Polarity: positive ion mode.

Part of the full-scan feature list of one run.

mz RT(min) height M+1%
142.990 13.91 2.7e1 -
250.862 13.91 2.0e1 -
408.369 13.91 1.5e1 -
259.863 13.91 6.1e0 -
438.363 13.93 2.0e1 -
114.961 13.93 2.0e1 -
686.524 13.93 1.7e1 -
246.880 13.93 1.1e1 -
108.514 13.94 1.5e1 -
109.513 13.94 7.1e0 -
245.876 13.96 3.2e1 -
186.981 13.96 3.0e1 -
100.958 13.96 2.8e1 -
597.453 13.96 2.6e1 -
553.444 13.96 1.3e1 -
641.477 13.98 1.9e1 -
281.051 13.98 1.6e1 -
149.024 13.98 1.4e1 -
440.355 13.98 7.1e0 -
380.330 13.98 5.3e0 -
391.286 14.00 1.5e1 -
642.498 14.00 1.3e1 -
742.545 14.00 4.1e0 -
128.035 14.01 1.1e1 -
619.445 14.01 1.1e1 -
221.084 14.01 6.1e0 -
297.078 14.03 2.7e1 -
100.962 14.03 2.0e1 -
102.126 14.03 4.1e0 -
790.588 14.06 2.5e1 -
284.914 14.06 1.2e1 -
751.535 14.06 8.1e0 -
306.880 14.06 5.1e0 -
245.882 14.08 2.9e1 -
223.063 14.08 1.9e1 -
137.968 14.08 1.4e1 -
293.884 14.08 1.4e1 -
103.959 14.08 1.3e1 -
487.356 14.08 9.0e0 -
760.573 14.10 1.7e1 -
